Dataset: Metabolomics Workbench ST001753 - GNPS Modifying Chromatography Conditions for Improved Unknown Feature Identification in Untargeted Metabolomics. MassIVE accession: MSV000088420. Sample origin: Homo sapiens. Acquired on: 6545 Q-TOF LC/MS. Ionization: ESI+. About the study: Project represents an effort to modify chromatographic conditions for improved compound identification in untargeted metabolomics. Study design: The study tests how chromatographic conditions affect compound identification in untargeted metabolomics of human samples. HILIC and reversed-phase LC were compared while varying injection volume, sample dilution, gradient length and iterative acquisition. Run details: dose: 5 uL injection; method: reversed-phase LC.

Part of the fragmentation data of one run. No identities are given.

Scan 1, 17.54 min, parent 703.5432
       m/z    rel_int
---------------------
   64.9770          7
  158.9636          6
  184.0702          6
  283.2242          4
  301.2077          5
  362.9284          6
  389.9731          4
  407.7873          3
  413.8707          5
  431.9202          3
  471.2723          4
  511.9023          2
  517.0704          5
  567.9320          2
  574.9164          2
  623.0793          3
  643.7566          3
  703.5409        100

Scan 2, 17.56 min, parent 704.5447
       m/z    rel_int
---------------------
   46.0646          9
   89.0570         12
  104.1084          7
  155.0090          3
  184.0743          7
  260.2461         12
  399.0696          5
  521.3818          4
  557.7964          4
  559.8140          4
  563.5286          8
  597.6791          4
  627.3684          4
  636.2466          6
  636.9576          7
  669.3646          3
  673.1010          5
  704.5456        100

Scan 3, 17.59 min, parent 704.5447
       m/z    rel_int
---------------------
   90.9765         16
  158.9626         17
  184.0702          6
  226.9466         11
  278.8897          1
  369.3425         13
  395.3101          9
  417.1560          2
  518.9440          6
  610.9042          5
  614.6849         10
  618.8043         14
  636.8746          5
  663.0989          2
  663.9348          8
  665.2127          8
  671.3740          7
  704.5504        100

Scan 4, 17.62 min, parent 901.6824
       m/z    rel_int
---------------------
   86.0954         11
  281.9002          7
  283.0205          3
  325.0005          8
  441.3293          5
  550.8241          4
  718.6095          8
  749.6445          4
  819.2692          3
  833.5715          7
  837.6755         12
  838.6782         11
  842.6091         10
  843.5912          4
  869.9982          3
  891.6155          4
  892.9387          3
  901.6776        100

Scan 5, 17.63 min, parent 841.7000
       m/z    rel_int
---------------------
  157.1304          8
  184.0726         85
  211.0697          4
  226.9532         11
  433.8101          8
  462.9387          4
  507.9859          4
  527.3469          7
  615.6235          8
  626.5784          6
  634.6444          4
  759.9838          6
  773.8873          4
  782.6242          8
  823.6851         40
  824.6789          5
  837.7028          6
  841.6928        100

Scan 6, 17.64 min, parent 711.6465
       m/z    rel_int
---------------------
   46.0655        100
   47.0657         17
  133.1033          5
  161.1243          5
  258.2311          5
  343.2171          5
  368.3327          8
  369.3487         27
  370.3527         61
  371.3592          5
  636.6891          3
  702.6567          5

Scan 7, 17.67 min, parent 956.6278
       m/z    rel_int
---------------------
  133.1004          4
  158.9608          3
  639.4937          5
  672.3898          5
  837.6763          6
  838.6851          4
  887.0562          6
  910.6179        100
  911.6232         16
  911.9543          4
  934.6054          5

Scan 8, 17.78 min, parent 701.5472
       m/z    rel_int
---------------------
   93.0703          1
  184.0746          1
  226.9461         11
  271.0526          1
  333.2008          5
  334.2108          2
  335.2155          1
  337.2641          2
  429.0471          2
  429.8197          4
  433.1849          1
  565.7640          3
  589.7908          2
  619.8156          1
  620.9608          3
  660.0098          2
  661.2980          2
  701.5471        100

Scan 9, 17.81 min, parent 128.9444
       m/z    rel_int
---------------------
   51.9402         12
   52.9485        100
   55.9347         40
   59.9308         22
   68.9431          7
   72.9368          4
   83.9285          5
   96.9379         36
   96.9607          9
   97.9374          3
  100.9559          6

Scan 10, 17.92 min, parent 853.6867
       m/z    rel_int
---------------------
   46.0646          2
  145.1024          3
  184.0725         57
  185.0740          9
  362.9223          2
  495.7532          3
  538.7452          2
  582.8682          3
  700.5999          3
  853.6838        100

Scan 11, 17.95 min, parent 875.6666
       m/z    rel_int
---------------------
  184.0712          3
  392.8072          2
  474.3547          2
  475.8155          2
  597.4673          2
  602.4415          2
  604.4662          3
  625.5261          2
  630.4686          3
  692.5966          2
  697.6275          2
  807.5665          4
  808.5797          9
  815.5832          2
  816.5880         16
  817.2362          2
  859.5869          4
  875.6678        100

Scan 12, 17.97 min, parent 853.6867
       m/z    rel_int
---------------------
  184.0724         43
  185.0770          9
  514.7699          1
  640.5583          4
  674.5726          1
  717.6656          2
  762.5113          2
  784.0874          2
  803.7269          3
  853.6872        100

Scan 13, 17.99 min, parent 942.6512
       m/z    rel_int
---------------------
  158.9645          5
  226.9499          7
  343.3050          3
  362.9297          3
  815.5753          3
  874.6645        100
  875.6669         18
  920.0240          7
  942.6463         13

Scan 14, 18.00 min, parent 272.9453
       m/z    rel_int
---------------------
   51.9398          6
  120.8814          6
  123.0751          9
  150.8902          7
  151.8661         11
  164.8722        100
  165.8711          6
  166.9241         12
  168.8660         10
  178.8893          9
  180.8658          7
  180.9024          9
  184.8600         10
  195.8905          5
  196.8640          8
  196.9322         11
  210.8788          6
  210.9095          8

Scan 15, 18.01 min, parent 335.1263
       m/z    rel_int
---------------------
   57.0704         41
   90.9760        100
  112.0547         44
  173.2137          5
  174.9006         24
  197.0056         11
  199.9637         84
  221.1107         21
  226.8718         31
  289.1505         22
  289.9942         12
  317.2106         55
  333.2354         38
  335.1312         65

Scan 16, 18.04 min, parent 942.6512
       m/z    rel_int
---------------------
   85.1008         11
  125.0940         15
  226.9513         11
  448.8636          6
  535.4045          5
  572.7959          6
  605.5608          8
  683.6097          7
  695.9324          6
  802.6505          5
  806.6753          5
  807.6910          5
  849.7954          7
  874.6644        100
  875.6483         14
  896.1523          4
  900.6927          8
  942.6472         30

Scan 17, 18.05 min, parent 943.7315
       m/z    rel_int
---------------------
  226.9499          8
  249.1080          1
  277.2166          3
  372.8732          2
  659.2303          6
  670.6074          2
  739.8595          4
  790.4948          2
  808.5649          2
  816.6039          2
  817.8112          1
  875.6647         19
  876.4338          4
  876.5133          2
  876.6697          7
  881.7711          2
  897.7979          3
  943.7350        100

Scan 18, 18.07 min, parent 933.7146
       m/z    rel_int
---------------------
  109.0994          3
  184.0692          2
  201.1028          1
  307.2296          1
  313.8997          2
  334.2365          3
  386.9438          1
  493.3387          1
  587.8537          1
  623.4999          1
  653.4737          2
  674.6443          1
  864.6938          2
  865.6945          2
  900.4257          1
  901.7501          2
  901.7916          1
  933.7140        100

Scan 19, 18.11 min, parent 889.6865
       m/z    rel_int
---------------------
  107.0467          2
  143.9396          4
  189.1632          3
  226.9517          5
  413.8835          6
  450.1010          6
  518.3286          5
  552.5101          2
  593.5125          2
  622.8155          5
  629.5413         13
  779.6263          4
  821.6514         11
  822.6628          6
  841.5872          6
  872.7377          5
  873.6838          6
  889.6885        100

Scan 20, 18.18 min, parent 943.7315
       m/z    rel_int
---------------------
  136.0509          2
  226.9459          4
  228.9543          2
  285.2099          2
  341.3059          1
  367.2180          1
  637.2400          1
  661.4449          3
  687.4897          1
  808.5729          1
  815.5508          1
  816.5895          6
  875.6569         10
  876.6592          2
  881.6499          2
  893.8789          4
  901.6778          2
  943.7357        100

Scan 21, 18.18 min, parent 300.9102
       m/z    rel_int
---------------------
   51.9410         11
   96.9368         14
  128.9649          6
  164.8721        100
  164.9214         15
  168.8669         17
  180.9016         29
  192.9104          7
  194.8818         40
  196.8990         32
  197.8959         11
  207.9112          7
  224.8936         34
  226.9116         33
  243.0007          7
  254.8620          8
  254.9569          8
  269.1512         11

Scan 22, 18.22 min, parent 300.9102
       m/z    rel_int
---------------------
   96.9372         15
  113.9759          9
  120.8832         15
  126.9478         10
  135.0785         11
  135.1174         10
  150.8927         18
  164.8728        100
  165.8712         17
  182.9185         32
  194.8831         57
  195.7986         11
  195.8770         13
  196.8972         18
  224.8926         27
  226.9062         20
  254.8679         12
  285.1540         11

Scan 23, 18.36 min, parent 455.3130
       m/z    rel_int
---------------------
   77.0164         12
  219.8690         19
  262.8562          6
  263.8492          7
  275.7988          6
  288.8768         21
  289.7875          6
  294.9125         10
  318.7933          7
  319.7911         11
  364.7876         16
  365.7861         13
  380.7878          8
  403.1798          8
  408.7915          6
  409.7828         34
  410.7644         10
  455.3132        100

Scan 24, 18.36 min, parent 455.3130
       m/z    rel_int
---------------------
   88.0458         12
   90.9774         19
  138.8426          6
  224.8771         13
  263.8602          5
  273.7956          6
  275.7886          8
  290.7847          8
  309.9447          8
  318.7922          9
  319.7888         12
  320.8001          8
  329.1655          6
  364.7928         19
  365.7923         15
  386.0391         11
  409.7892          7
  455.3109        100

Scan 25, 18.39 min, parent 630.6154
       m/z    rel_int
---------------------
   57.0686          4
   83.0850         33
   92.0241          8
  266.1662         97
  269.1481         15
  281.1831         17
  341.3046         13
  471.3299          6
  484.7959         38
  494.8032         33
  534.7477          9
  630.6077        100

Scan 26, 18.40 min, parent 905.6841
       m/z    rel_int
---------------------
   46.0644         11
   82.0712          6
  184.0723         28
  226.9506          5
  313.2677         11
  333.2024          2
  341.2953          2
  407.3105          6
  574.4545          5
  628.5316         11
  631.4828          3
  778.6024          8
  813.6369          7
  832.5787          8
  837.6082          4
  837.6810         46
  838.6801          2
  905.6812        100

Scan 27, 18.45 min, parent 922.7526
       m/z    rel_int
---------------------
  105.9848          2
  149.9482          1
  250.9136          2
  306.9704          1
  321.9255          1
  599.4993          1
  640.5013          1
  657.9825          1
  677.9696          2
  678.9536          2
  789.9833          1
  831.5967          1
  855.5480          1
  862.6218          1
  877.7697          1
  891.5302          1
  922.7531        100

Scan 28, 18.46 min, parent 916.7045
       m/z    rel_int
---------------------
  123.1128          5
  225.1571          2
  261.2218          9
  316.1919          4
  576.7876          2
  599.5003         12
  603.5325          7
  671.5278          3
  744.6910          4
  780.5377          4
  803.9172          6
  821.0505          4
  847.7659          2
  881.7565         21
  881.9376          3
  882.7592          3
  897.7078          3
  916.7029        100

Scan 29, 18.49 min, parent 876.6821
       m/z    rel_int
---------------------
  135.1166          4
  158.9651          7
  184.0709         24
  226.9474          3
  308.8802          3
  394.8051          4
  425.3012          5
  601.4769          3
  603.5380          3
  625.5178          3
  672.8258          6
  723.8474          5
  803.6743          4
  808.5741         34
  809.5806          4
  817.6135          6
  847.4814          6
  876.6799        100

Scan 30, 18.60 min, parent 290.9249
       m/z    rel_int
---------------------
   71.0846         20
  112.9698         27
  114.9819         49
  139.0166         17
  161.0936         24
  163.1096         13
  164.8741         40
  166.8656         17
  166.8844         17
  168.8671        100
  168.8966         25
  180.1015         15
  180.8659         22
  182.8807         21
  198.8746         18
  214.9048         23
  219.1720         41
  221.1304         19

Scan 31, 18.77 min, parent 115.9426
       m/z    rel_int
---------------------
   51.9401         21
   55.9349        100
   57.9349         17
   59.9300         17
   71.9294          7
   74.9374         32

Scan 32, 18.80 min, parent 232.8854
       m/z    rel_int
---------------------
   51.9399         17
   67.9347          7
   84.9580         25
  100.9314         11
  112.8779         14
  114.8969          5
  127.8640         17
  128.8714        100
  129.0640         14
  132.9170         10
  142.8970          7
  156.8659         18
  158.8895         11
  168.8664         34
  170.8678         15
  172.8609         52
  187.0678          7
  188.8893          8

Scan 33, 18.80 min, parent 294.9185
       m/z    rel_int
---------------------
   81.0657          5
  111.0784          5
  128.8685          5
  132.9601          6
  135.0823          9
  156.8777         13
  160.8617          6
  172.8610        100
  182.8998          8
  184.8625         18
  184.9999          5
  188.8916         11
  189.8401          9
  201.8653         25
  202.8723         68
  207.1026          7
  232.8810         20
  263.9030         11

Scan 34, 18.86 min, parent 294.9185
       m/z    rel_int
---------------------
   64.9282          4
  103.9527          4
  156.8682         19
  157.8732         18
  172.8617        100
  184.8627         18
  186.8732          5
  188.8331          4
  188.8913         11
  200.8803          8
  201.8644         25
  202.8717         99
  213.8363         12
  224.0780          4
  232.8783         15
  249.8275          4
  257.8387          3
  262.8114          3

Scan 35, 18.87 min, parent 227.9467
       m/z    rel_int
---------------------
   55.9347         60
   76.9350         24
   78.9829         29
   85.0631         39
   86.9519         40
   87.9608        100
  102.9481         90
  111.9816         29
  112.0498         23
  117.9559         21
  139.8864         21
  150.9534         25
  156.8675         44
  162.9049         22
  166.9184         21
  167.8551         35
  171.8553         59
  196.9303         19

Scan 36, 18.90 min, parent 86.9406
       m/z    rel_int
---------------------
   40.9703         12
   42.9659         40
   44.0502         12
   53.9389         17
   55.9344          8
   55.9549         10
   56.9424         17
   69.9340        100
   70.9425         40
   70.9896         10
   86.9368         18

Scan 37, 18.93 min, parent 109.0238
       m/z    rel_int
---------------------
   44.9801         19
   46.9876        100
   53.0376         13
   56.0498          3
   56.9920          8
   59.0074         19
   62.9839          8
   63.9273          6
   67.0549          5
   68.9804          4
   76.9983         33
   78.9853         11
   79.0131          6
   80.9795         12
   81.0576          5
   91.0551          3
   92.0496         26

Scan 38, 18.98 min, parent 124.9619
       m/z    rel_int
---------------------
   42.9828         28
   46.9874         26
   55.9344         28
   57.9344        100
   62.9833         80
   64.9784         38
   67.9318         21
   68.9829         51
   76.9963         31
   82.0044         18
   83.9368         78
   87.9779         12
   96.0692         21
   98.9609         77
  105.0041         25
  106.9510         60
  124.9584         24

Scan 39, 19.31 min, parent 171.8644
       m/z    rel_int
---------------------
   55.9344         20
   57.9351         83
   67.9323         14
   68.9435         23
   70.9798          6
   81.9356         11
   81.9491         14
   84.9598         36
   86.9468          9
   98.9606         72
  112.9667         10
  126.9612          4
  143.8587        100
  143.9069         21
  161.8649         17

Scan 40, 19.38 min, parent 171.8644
       m/z    rel_int
---------------------
   51.9400          5
   54.9469         12
   55.9356         48
   56.9424         13
   57.9349        100
   67.9346          5
   68.9432         30
   83.9287          4
   95.9588          4
   96.9350         20
   98.9361         22
   98.9611         71
   99.9271          8
  110.9507         12
  113.9587         11
  127.9159         20
  143.8583         11

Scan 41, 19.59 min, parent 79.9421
       m/z    rel_int
---------------------
   51.9858         60
   53.0377        100

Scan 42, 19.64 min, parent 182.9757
       m/z    rel_int
---------------------
   51.9390         11
   52.9464          6
   54.0335         13
   56.9428         14
   67.9346         27
   67.9464         21
   69.9484         17
   90.9863         20
   93.9735         34
   96.9368        100
   97.9450         87
  106.9530         21
  120.9189          9
  120.9526         32
  137.9621         22
  138.9643         10
  140.9597         29
  141.9592          9

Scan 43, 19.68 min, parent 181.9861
       m/z    rel_int
---------------------
   55.9349         86
   56.9435         56
   96.9358         19
  104.9565          8
  108.9452         22
  122.9012         35
  122.9483        100
  131.8964         14
  133.9083         30
  140.9582         99
  151.9243          5
  151.9639          6
  153.8991         21
  163.9660         23
  163.9983          3
  168.9242         13

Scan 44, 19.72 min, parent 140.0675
       m/z    rel_int
---------------------
   42.0344         10
   51.9419          6
   54.9471        100
   57.9349         12
   67.9358          6
   81.9359          3
   83.9308         15
   95.9728         20
   98.9354          6
   98.9610          4

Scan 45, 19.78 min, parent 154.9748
       m/z    rel_int
---------------------
   43.0545         20
   51.9399         10
   55.9350         21
   64.9507         13
   66.9414         11
   77.0373          6
   85.9440         18
   94.9401         14
   94.9598         27
   98.9312         12
  104.9567         16
  106.9536        100
  106.9823          3
  113.9604         17
  124.9654         42
  136.9736          6

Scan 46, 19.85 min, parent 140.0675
       m/z    rel_int
---------------------
   52.9982          5
   53.9401          9
   54.9472        100
   57.9345         10
   68.9421          4
   83.9303         25
   95.9721         11
   98.9360         13
  121.9513          9
  122.9489          4

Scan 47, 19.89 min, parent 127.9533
       m/z    rel_int
---------------------
   42.0342         11
   51.9413          9
   52.9482          7
   53.9475         11
   54.9470         60
   55.9344         39
   55.9440         19
   57.9347         64
   58.9426         57
   69.9351          9
   71.9297        100
   72.9373          8
   72.9575          9
   74.9334          6
   84.9441         12
   85.9391          9
   96.9611          7
   98.9607         50

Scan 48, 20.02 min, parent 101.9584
       m/z    rel_int
---------------------
   46.0300          7
   53.9372          7
   55.9350         20
   56.0493          7
   56.9346         10
   57.9339         10
   60.9861        100
   69.9586          4
   71.9530          9
   72.9373         82
   73.9377         82

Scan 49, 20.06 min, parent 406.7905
       m/z    rel_int
---------------------
   46.0654         34
  139.1086         46
  226.8029         11
  272.8066        100
  287.7163         14
  313.7386         14
  316.7963         86
  320.7574         26
  332.7213         76
  338.2462         81
  343.2227         69
  346.7646         53
  361.7935         55
  374.6929         67
  375.2826         19
  377.2312         12
  378.7793         29
  382.7052         23

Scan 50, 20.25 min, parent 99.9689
       m/z    rel_int
---------------------
   55.0552          3
   55.9346         19
   71.9293        100
   72.9372         29

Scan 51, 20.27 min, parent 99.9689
       m/z    rel_int
---------------------
   44.0497          3
   55.9347         29
   71.9293        100
   72.9369         37

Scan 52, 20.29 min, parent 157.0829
       m/z    rel_int
---------------------
   51.9389         23
   52.9482         81
   53.9389        100
   55.9346         28
   56.9428         66
   63.0004         23
   70.9406         27
   71.9495         33
   81.9441         47
   82.9427         28
   83.9279         19
   92.9658         66
   94.9430         32
   94.9651         35
   96.9384         74
   96.9594         35
  115.9380         46
  128.9101         20

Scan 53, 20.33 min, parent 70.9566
       m/z    rel_int
---------------------
   53.9401        100
   55.9344         79

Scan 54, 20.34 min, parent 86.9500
       m/z    rel_int
---------------------
   55.9349         14
   56.9422         15
   58.9395          9
   69.9343        100
   70.9421         54

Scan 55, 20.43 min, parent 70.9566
       m/z    rel_int
---------------------
   53.9397        100
   53.9673          3
   55.9343         42

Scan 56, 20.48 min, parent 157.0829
       m/z    rel_int
---------------------
   41.0385         39
   52.9488         81
   53.9386         52
   55.9351         42
   56.9435         43
   56.9641         22
   69.9486         29
   71.0314          9
   72.9373         31
   72.9847         18
   83.9294        100
   94.9662         43
   96.9366         32
   96.9587         11
   97.9521         24
  111.9075         16
  115.9558         11
  116.0771          5

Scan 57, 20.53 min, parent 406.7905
       m/z    rel_int
---------------------
   96.9351         29
  133.0995          9
  201.1280          8
  218.8675         18
  242.7975         10
  244.8056          5
  272.7745          9
  272.8060         39
  302.8197          8
  316.7957        100
  316.8586         11
  333.7212          4
  348.7352         14
  361.7498         28
  361.7898         19

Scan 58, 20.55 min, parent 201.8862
       m/z    rel_int
---------------------
   55.9347         12
   68.9340         28
   84.9608         50
   97.9208          4
   97.9697         10
  108.9705         12
  111.8717          9
  111.8927        100
  113.8863         19
  113.9060         56
  127.8866         11
  129.9020         23
  142.1567         17
  143.9663         22
  151.8616         10
  157.8741         46
  169.8663         22
  184.2016         10

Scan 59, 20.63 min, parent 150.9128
       m/z    rel_int
---------------------
   43.0175         27
   61.9297          5
   62.9819         22
   67.0529         17
   69.0318         12
   90.9021          7
  106.9511         25
  122.9484        100
  133.8999          7
  140.9600         30

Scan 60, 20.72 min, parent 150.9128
       m/z    rel_int
---------------------
   55.9338          7
   62.9270          4
   62.9812        100
   81.9358         12
   92.9444         54
   94.9559          3
   95.0478         40
  106.9535         21
  111.9089         66
  122.9480         84
  132.9155         24

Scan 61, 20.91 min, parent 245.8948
       m/z    rel_int
---------------------
  111.8682         27
  111.9106         12
  113.9631          9
  127.8652          6
  128.8701         12
  128.8818          8
  157.8922          5
  170.8654         10
  185.8312          6
  199.8851          7
  209.8728        100
  210.8224         16
  227.8797         19
  237.8596          4
